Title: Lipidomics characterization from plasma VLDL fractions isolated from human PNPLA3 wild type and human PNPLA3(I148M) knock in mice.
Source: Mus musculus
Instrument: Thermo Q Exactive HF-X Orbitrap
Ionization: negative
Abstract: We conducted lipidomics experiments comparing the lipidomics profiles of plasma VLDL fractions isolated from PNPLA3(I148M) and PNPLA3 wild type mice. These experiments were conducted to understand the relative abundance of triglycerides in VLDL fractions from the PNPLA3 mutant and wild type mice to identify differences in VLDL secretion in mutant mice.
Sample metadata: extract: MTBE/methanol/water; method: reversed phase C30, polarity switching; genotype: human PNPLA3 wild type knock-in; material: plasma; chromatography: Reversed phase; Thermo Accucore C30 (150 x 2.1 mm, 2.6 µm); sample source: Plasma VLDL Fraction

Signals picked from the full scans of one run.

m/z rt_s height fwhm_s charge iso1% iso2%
235.926 3 2.8e7 4 1 4 1
231.932 3 1.9e7 4 - - -
346.872 3 1.6e7 3 - - -
348.870 3 1.1e7 3 - - -
215.868 3 7.5e6 3 - - -
225.897 3 7.2e6 4 - - -
352.854 3 5.0e6 4 - - -
217.865 3 4.9e6 3 - - -
205.839 3 4.1e6 4 - - -
257.939 3 4.0e6 4 - - -
207.837 3 3.8e6 4 - - -
469.782 3 2.8e6 4 - - -
207.931 3 2.7e6 4 - - -
660.711 3 2.6e6 4 - - -
233.931 3 2.2e6 4 - - -
303.914 3 1.4e6 4 - - -
210.884 3 1.3e6 3 - - -
426.968 3 1.2e6 4 - - -
242.944 3 7.1e5 4 - - -
247.983 3 5.1e5 4 - - -
229.094 3 4.4e5 4 - - -
250.981 3 4.1e5 4 - - -
285.909 3 2.2e5 5 - - -
248.898 10 3.4e5 8 - - -
248.905 13 3.5e5 9 - - -
249.042 32 3.7e5 14 - - -
248.897 34 3.1e5 5 - - -
248.901 39 4.8e5 24 - - -
560.876 39 3.1e5 46 - - -
312.911 48 4.9e5 47 - - -
356.901 54 1.3e6 44 - - -
358.899 55 5.7e5 46 - - -
248.898 55 3.9e5 16 - - -
346.872 57 2.4e6 48 1 3 72
350.867 57 3.4e5 49 - - -
273.828 59 1.9e6 4 - - -
275.824 59 1.7e6 4 - - -
277.822 59 4.8e5 4 - - -
248.954 59 2.4e5 13 - - -
205.840 60 2.1e7 4 - - -
207.836 60 2.0e7 4 - - -
257.819 60 1.4e7 4 - - -
201.802 60 1.4e7 4 1 3 9
255.822 60 1.3e7 4 - - -
209.834 60 6.5e6 4 - - -
259.816 60 5.6e6 4 - - -
219.892 60 2.3e6 4 - - -
221.889 60 2.2e6 4 - - -
339.916 60 1.4e6 4 1 11 110
221.852 60 1.3e6 4 - - -
200.805 60 1.3e6 4 - - -
203.844 60 1.3e6 4 - - -
223.849 60 1.2e6 4 1 20 32
261.813 60 9.5e5 4 - - -
219.845 60 9.5e5 4 - - -
256.822 60 9.2e5 4 - - -
258.819 60 8.5e5 4 - - -
253.827 60 7.5e5 4 - - -
211.831 60 7.4e5 4 - - -
223.886 60 6.6e5 4 - - -
221.842 60 6.0e5 4 - - -
343.910 60 5.2e5 4 - - -
208.836 60 4.1e5 4 - - -
206.839 60 3.8e5 4 - - -
260.816 60 3.4e5 4 - - -
220.855 60 3.1e5 4 - - -
229.920 60 2.7e5 4 - - -
297.869 61 2.8e6 4 1 7 91
215.868 61 1.8e6 5 - - -
217.865 61 1.2e6 5 - - -
301.863 61 9.1e5 3 - - -
265.851 61 8.3e5 4 - - -
267.848 61 6.4e5 4 - - -
241.994 61 4.7e5 6 - - -
238.932 61 2.3e5 5 - - -
249.048 61 4.6e5 26 - - -
257.939 61 2.6e5 10 - - -
248.901 67 5.1e5 12 - - -
249.050 67 2.3e5 14 - - -
227.071 69 7.9e5 10 1 16 -
249.042 69 3.6e5 11 - - -
359.919 70 2.6e5 8 - - -
411.161 71 4.3e5 13 1 28 -
447.135 71 2.3e5 9 1 22 -
305.119 72 8.3e5 12 1 26 -
242.176 72 4.1e5 11 - - -
248.904 74 4.7e5 11 - - -
285.077 74 2.9e5 9 - - -
249.042 76 3.1e5 4 - - -
209.095 77 5.3e5 10 1 10 -
225.072 78 8.2e5 9 1 10 -
536.975 78 3.3e5 11 - - -
205.839 83 1.5e6 5 - - -
215.868 83 7.3e5 4 - - -
209.834 83 4.8e5 5 - - -
217.865 83 4.1e5 4 - - -
309.171 83 2.5e5 9 1 28 -
273.828 83 2.4e5 4 - - -
448.042 83 2.2e5 13 - - -
237.126 84 6.0e5 9 1 10 -
293.176 85 7.5e5 11 1 19 -
248.897 85 3.2e5 15 - - -
239.129 85 2.2e5 8 - - -
248.903 87 4.8e5 15 - - -
249.041 87 3.4e5 7 - - -
409.108 89 2.4e5 9 1 34 -
265.158 96 3.6e5 11 1 19 -
265.148 99 5.9e5 11 1 17 -
248.898 99 4.6e5 13 - - -
249.041 99 3.4e5 13 - - -
297.153 104 1.2e6 12 1 18 9
249.049 104 3.6e5 11 - - -
249.046 107 5.2e5 42 - - -
235.926 108 2.0e7 4 1 3 -
231.932 108 7.6e6 4 - - -
346.872 108 6.3e6 69 1 2 74
225.897 108 5.1e6 4 - - -
215.868 108 4.8e6 4 - - -
217.865 108 3.2e6 5 - - -
205.839 108 2.6e6 4 - - -
207.837 108 2.5e6 4 - - -
207.931 108 1.8e6 4 - - -
233.931 108 1.4e6 4 - - -
210.884 108 1.2e6 4 - - -
303.914 108 9.3e5 5 1 15 -
212.882 108 8.8e5 4 - - -
350.867 108 7.6e5 149 - - -
257.939 108 7.1e5 4 - - -
242.944 108 5.5e5 4 - - -
250.981 108 3.5e5 6 - - -
362.876 108 3.4e5 4 - - -
227.906 108 2.3e5 6 - - -
248.905 109 3.4e5 12 - - -
248.945 116 2.3e5 14 - - -
248.906 119 2.5e5 9 - - -
311.169 123 2.1e6 13 1 20 7
249.049 126 5.0e5 45 - - -
231.932 129 8.3e5 6 - - -
356.901 130 1.8e6 239 - - -
358.899 130 8.6e5 197 - - -
314.909 130 3.3e5 156 - - -
249.041 133 3.0e5 14 - - -
248.902 134 6.1e5 55 - - -
248.905 138 3.1e5 15 - - -
249.044 144 5.5e5 15 - - -
231.932 145 1.8e6 4 - - -
215.868 145 8.8e5 4 - - -
207.931 145 4.2e5 4 - - -
325.185 146 1.5e6 15 1 18 3
248.954 156 2.4e5 12 - - -
231.932 159 1.3e6 6 - - -
562.875 159 3.0e5 186 - - -
215.868 159 2.7e5 4 - - -
248.899 174 5.1e5 7 - - -
249.005 174 2.3e5 13 - - -
312.911 177 7.0e5 223 - - -
339.200 178 3.2e5 20 1 28 -
560.876 184 5.7e5 216 - - -
249.047 184 6.0e5 9 - - -
248.900 188 6.0e5 8 - - -
248.904 194 5.3e5 12 - - -
248.897 200 3.8e5 12 - - -
573.391 203 2.9e6 11 1 31 7
337.906 203 2.9e5 308 - - -
248.901 209 6.1e5 18 - - -
248.954 210 3.2e5 6 - - -
485.339 211 9.7e5 8 1 27 3
249.047 216 5.8e5 14 - - -
248.897 217 4.7e5 11 - - -
249.042 227 5.2e5 7 - - -
248.942 228 2.7e5 16 - - -
249.002 229 2.5e5 6 - - -
249.049 232 6.1e5 11 - - -
249.005 233 2.4e5 7 - - -
248.906 234 2.6e5 5 - - -
248.898 235 4.6e5 12 - - -
248.902 237 6.7e5 22 - - -
249.044 239 6.4e5 6 - - -
248.902 244 6.2e5 17 - - -
248.945 244 2.3e5 18 - - -
248.954 250 2.8e5 9 - - -
249.042 253 3.7e5 6 - - -
249.047 258 6.4e5 21 - - -
249.042 259 4.5e5 6 - - -
248.903 261 6.1e5 7 - - -
249.005 261 2.2e5 23 - - -
231.932 274 6.4e5 4 - - -
249.002 274 2.4e5 23 - - -
249.046 278 6.7e5 23 - - -
248.942 278 2.9e5 40 - - -
249.043 279 5.6e5 13 - - -
248.898 279 5.3e5 7 - - -
248.905 283 4.7e5 9 - - -
248.898 285 4.8e5 6 - - -
352.286 293 1.6e6 10 1 24 5
249.042 295 6.0e5 10 - - -
249.005 296 2.9e5 27 - - -
248.905 299 5.3e5 15 - - -
248.901 305 6.8e5 30 - - -
248.940 305 2.6e5 9 - - -
249.042 306 4.4e5 12 - - -
248.993 312 3.8e5 271 - - -
249.045 313 6.7e5 26 - - -
248.898 319 6.0e5 20 - - -
231.932 320 6.8e5 4 - - -
249.006 320 2.6e5 10 - - -
248.954 322 3.9e5 20 - - -
248.993 328 3.4e5 9 - - -
249.042 330 5.2e5 10 - - -
248.897 331 4.0e5 9 - - -
248.945 331 2.6e5 11 - - -
249.005 332 2.8e5 14 - - -
248.985 341 8.3e5 46 - - -
248.944 341 2.3e5 6 - - -
249.007 342 2.7e5 5 - - -
248.905 346 3.7e5 12 - - -
248.942 346 2.6e5 12 - - -
248.954 347 3.0e5 5 - - -
231.932 354 1.3e6 4 - - -
233.931 354 3.3e5 4 - - -
207.931 354 3.2e5 4 - - -
210.884 354 3.0e5 5 - - -
249.006 355 2.6e5 10 - - -
248.954 363 3.3e5 12 - - -
249.048 364 6.1e5 28 - - -
248.940 364 2.7e5 5 - - -
249.002 364 2.6e5 10 - - -
248.905 366 6.3e5 16 - - -
248.997 368 2.3e5 65 - - -
231.932 369 1.2e6 4 - - -
210.884 369 3.2e5 4 - - -
207.931 369 2.9e5 4 - - -
248.944 369 2.3e5 7 - - -
212.882 369 2.3e5 8 - - -
248.901 371 6.9e5 19 - - -
249.007 371 2.5e5 9 - - -
248.993 376 4.0e5 56 - - -
249.006 380 2.4e5 12 - - -
249.049 386 6.3e5 5 - - -
248.896 389 3.7e5 5 - - -
249.003 392 3.5e5 26 - - -
654.826 393 2.4e5 97 - - -
231.932 394 7.1e5 4 - - -
248.954 394 3.8e5 8 - - -
618.868 394 3.5e5 78 - - -
210.884 394 2.2e5 4 - - -
606.849 395 3.2e5 102 1 26 -
248.903 399 8.2e5 8 - - -
604.852 399 2.6e5 95 - - -
249.046 402 8.3e5 84 - - -
248.949 403 2.6e5 58 - - -
572.888 407 3.4e5 88 - - -
504.900 407 3.3e5 84 - - -
249.042 408 7.0e5 9 - - -
574.885 408 2.9e5 82 - - -
502.903 417 2.8e5 121 - - -
248.897 418 6.1e5 7 - - -
518.916 418 2.8e5 96 - - -
248.945 418 2.9e5 38 - - -
552.877 418 2.4e5 88 - - -
516.919 419 2.7e5 82 - - -
248.985 422 9.0e5 53 - - -
249.048 424 9.0e5 21 - - -
249.042 427 6.2e5 12 - - -
248.897 430 6.7e5 13 - - -
586.903 430 3.6e5 82 - - -
248.954 433 4.2e5 9 - - -
747.618 434 2.4e5 37 1 30 -
465.305 435 2.7e5 7 1 29 -
520.912 436 2.3e5 137 - - -
248.905 437 7.4e5 12 - - -
588.900 437 2.7e5 90 - - -
608.846 437 2.5e5 86 - - -
745.612 440 1.7e6 44 - - -
620.865 440 4.1e5 97 - - -
813.599 440 3.3e5 41 - - -
584.906 440 3.0e5 97 - - -
726.646 440 2.3e5 41 - - -
248.954 441 4.0e5 8 - - -
248.993 442 4.4e5 64 - - -
746.615 443 8.8e5 44 - - -
570.891 443 3.3e5 90 - - -
725.643 445 4.6e5 40 - - -
249.045 446 9.6e5 21 - - -
350.867 447 2.8e5 6 - - -
622.862 450 2.9e5 92 - - -
212.911 451 2.3e5 4 - - -
248.898 463 7.1e5 14 - - -
248.901 465 8.5e5 28 - - -
248.997 465 3.3e5 97 - - -
249.049 465 6.8e5 4 - - -
249.006 465 4.1e5 25 - - -
248.941 471 3.9e5 91 - - -
235.926 473 6.6e6 4 - - -
231.932 473 1.9e6 4 - - -
233.931 473 4.3e5 4 - - -
207.931 473 3.1e5 4 - - -
257.939 473 2.2e5 5 - - -
248.949 476 2.6e5 52 - - -
249.047 481 8.1e5 16 - - -
248.954 481 4.0e5 16 - - -
248.898 482 7.4e5 6 - - -
248.945 484 3.5e5 52 - - -
248.937 496 2.4e5 11 - - -
249.006 510 3.1e5 6 - - -
249.049 511 6.6e5 22 - - -
248.901 521 8.3e5 40 - - -
249.043 524 7.1e5 9 - - -
350.867 527 2.3e5 9 - - -
249.049 528 6.3e5 10 - - -
248.900 548 8.2e5 6 - - -
249.050 548 4.0e5 4 - - -
249.044 554 8.2e5 19 - - -
248.905 555 6.2e5 6 - - -
248.899 562 8.4e5 10 - - -
249.049 568 6.4e5 10 - - -
248.901 571 9.1e5 19 - - -
249.043 574 7.7e5 12 - - -
248.949 583 2.3e5 17 - - -
248.897 589 5.7e5 6 - - -
248.905 593 6.7e5 19 - - -
348.870 594 1.2e6 9 - - -
350.868 594 2.5e5 8 - - -
249.046 595 8.7e5 17 - - -
346.872 596 1.5e6 10 - - -
248.945 600 3.4e5 79 - - -
248.949 608 2.5e5 15 - - -
248.993 615 5.2e5 171 - - -
701.585 619 3.7e5 31 1 45 -
249.046 620 8.7e5 11 - - -
249.049 626 6.3e5 5 - - -
248.901 631 8.9e5 18 - - -
249.040 642 2.9e5 4 - - -
248.949 643 2.4e5 7 - - -
560.877 644 2.9e5 4 - - -
249.044 649 8.4e5 11 - - -
248.898 650 7.6e5 4 - - -
249.050 652 5.4e5 5 - - -
248.905 653 5.6e5 9 - - -
248.949 653 2.2e5 23 - - -
249.042 661 6.4e5 4 - - -
248.902 662 8.9e5 7 - - -
248.906 668 5.2e5 11 - - -
248.958 669 9.6e5 815 - - -
249.045 670 9.7e5 35 - - -
248.898 672 6.6e5 10 - - -
560.876 672 2.9e5 4 - - -
348.870 679 1.1e6 11 - - -
346.872 682 1.6e6 12 - - -
358.899 682 2.9e5 11 - - -
312.911 682 2.8e5 8 - - -
350.868 684 2.4e5 8 - - -
248.898 685 7.7e5 14 - - -
248.905 686 7.5e5 12 - - -
248.997 686 3.0e5 79 - - -
249.048 690 7.8e5 5 - - -
248.949 690 2.3e5 13 - - -
249.002 692 2.5e5 8 - - -
249.041 693 5.7e5 12 - - -
249.006 696 3.3e5 42 - - -
249.002 704 2.8e5 31 - - -
248.897 705 6.3e5 17 - - -
249.042 707 6.8e5 17 - - -
248.993 712 4.9e5 113 - - -
212.911 713 4.2e5 5 - - -
249.007 713 3.7e5 12 - - -
248.985 714 1.2e6 125 - - -
248.905 715 6.0e5 10 - - -
248.949 721 2.2e5 11 - - -
797.604 726 1.0e6 19 1 53 14
719.588 726 3.7e5 26 1 46 43
350.868 729 2.2e5 6 - - -
346.872 730 1.1e6 5 - - -
348.870 730 7.8e5 5 - - -
248.945 730 3.4e5 5 - - -
560.876 730 2.2e5 7 - - -
850.562 733 5.5e5 7 1 49 14
729.617 736 3.2e6 27 1 51 14
248.898 736 7.4e5 8 - - -
456.898 736 2.8e5 12 - - -
709.648 737 6.9e5 19 1 51 -
248.944 737 2.9e5 6 - - -
486.952 737 2.6e5 12 - - -
542.856 737 2.3e5 12 - - -
249.048 738 9.1e5 17 - - -
540.859 738 6.0e5 12 - - -
550.880 738 5.3e5 12 - - -
482.958 738 5.1e5 12 - - -
514.922 738 3.5e5 12 1 17 -
458.895 738 3.3e5 12 - - -
508.894 738 2.6e5 12 - - -
312.043 739 9.5e5 15 1 10 -
248.964 739 9.3e5 4 - - -
520.913 739 7.1e5 12 1 16 -
280.940 739 7.1e5 23 - - -
384.936 739 6.0e5 11 - - -
554.874 739 5.3e5 12 1 19 50
536.864 739 5.1e5 12 1 20 -
249.006 739 3.7e5 11 - - -
490.859 739 2.3e5 12 - - -
